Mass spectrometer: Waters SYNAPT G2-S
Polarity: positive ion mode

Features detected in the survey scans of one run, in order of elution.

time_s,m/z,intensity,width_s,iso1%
1411,815.6228,1.2e3,41,-
1411,818.6740,1.1e3,44,-
1411,813.6044,9.6e2,41,-
1411,842.6764,9.5e2,34,-
1411,804.6515,9.0e2,42,-
1411,144.9278,5.3e2,95,-
1411,837.2202,4.1e2,32,-
1415,156.0422,1.3e3,112,-
1415,801.6376,1.2e3,36,-
1415,439.1928,1.2e3,74,-
1415,783.1476,8.2e2,78,-
1415,341.3539,7.2e2,17,-
1420,813.6277,9.0e2,37,-
1420,635.4093,7.6e2,66,-
1420,706.4958,7.4e2,20,-
1420,773.5889,7.2e2,86,-
1420,811.5882,6.4e2,115,-
1420,278.1060,5.3e2,41,-
1420,498.2389,5.2e2,247,-
1420,746.5504,4.6e2,37,-
1420,348.1836,4.2e2,32,-
1420,181.1348,3.7e2,34,-
1423,759.5752,1.1e3,32,-
1423,836.2458,1.0e3,41,-
1423,832.6688,9.9e2,46,-
1423,199.1815,6.0e2,32,-
1423,761.6118,6.0e2,24,-
1423,665.4585,5.9e2,37,-
1423,393.3001,4.6e2,41,-
1423,162.0922,3.9e2,46,-
1423,785.2267,3.9e2,29,-
1423,762.3946,3.3e2,46,-
1428,827.6365,8.6e2,20,-
1428,816.6373,7.3e2,95,-
1428,611.3495,6.9e2,41,-
1428,709.1233,6.0e2,29,-
1428,732.5424,5.8e2,78,-
1428,457.2747,5.6e2,42,-
1428,233.1628,5.5e2,54,-
1428,746.5648,5.4e2,42,-
1428,760.5646,5.1e2,29,-
1428,702.3992,4.5e2,41,-
1432,487.5049,1.3e3,58,-
1432,688.2071,1.2e3,29,-
1432,705.5069,6.9e2,79,-
1432,285.1404,6.7e2,20,-
1432,432.2796,6.4e2,112,-
1432,345.1671,5.4e2,51,-
1432,429.2955,5.2e2,94,-
1432,703.5005,5.2e2,66,-
1432,747.5584,5.2e2,54,-
1436,831.6889,1.4e3,20,-
1436,723.5169,5.9e2,25,-
1436,246.7844,5.8e2,100,-
1436,812.5883,5.7e2,29,-
1436,776.5716,5.1e2,29,-
1436,435.2482,4.1e2,20,-
1436,385.3755,3.9e2,25,-
1440,489.3106,8.9e2,29,-
1440,787.5796,7.2e2,20,-
1440,811.6080,5.3e2,34,-
1440,348.1587,5.1e2,41,-
1440,166.1340,4.9e2,20,-
1440,691.4908,4.0e2,54,-
1440,285.2907,3.7e2,46,-
1443,745.5442,9.6e2,188,-
1443,685.4338,6.4e2,54,-
1443,750.5643,5.5e2,29,-
1443,102.9686,5.1e2,44,-
1443,785.5752,5.0e2,51,-
1443,500.1545,4.9e2,29,-
1443,238.1794,4.5e2,54,-
1443,838.6003,4.4e2,41,-
1443,845.6546,4.1e2,41,-
1448,813.6186,1.4e3,34,-
1448,613.1741,1.2e3,29,-
1448,309.2205,8.2e2,17,-
1448,376.9307,7.2e2,103,-
1448,240.9872,6.8e2,153,-
1448,244.7869,5.5e2,49,-
1448,283.1734,5.3e2,29,-
1448,735.5300,3.7e2,49,-
1452,459.2778,5.5e2,46,-
1452,706.5044,5.4e2,36,-
1452,773.5704,5.2e2,53,-
1452,315.1776,5.1e2,49,-
1452,774.5855,4.4e2,24,-
1452,791.5953,4.3e2,42,-
1457,722.4957,1.4e3,37,-
1457,841.6412,7.1e2,49,-
1457,831.6269,4.5e2,17,-
1460,786.5863,8.3e2,29,-
1460,188.1281,3.6e2,37,-
1465,761.3834,6.8e2,29,-
1465,816.6336,6.7e2,34,-
1465,799.6141,5.2e2,29,-
1465,301.0746,4.1e2,17,-
1465,427.3904,3.7e2,20,-
1469,789.6404,9.2e2,36,-
1469,283.1774,7.0e2,29,-
1469,745.5366,5.8e2,24,-
1469,839.6087,5.7e2,73,-
1469,685.4454,5.4e2,46,-
1469,363.3078,4.3e2,29,-
1469,523.4708,4.2e2,41,-
1469,633.1076,3.5e2,34,-
1472,804.6451,8.4e2,58,-
1472,685.4282,7.0e2,29,-
1472,577.3327,4.5e2,20,-
1477,790.5858,6.0e2,29,-
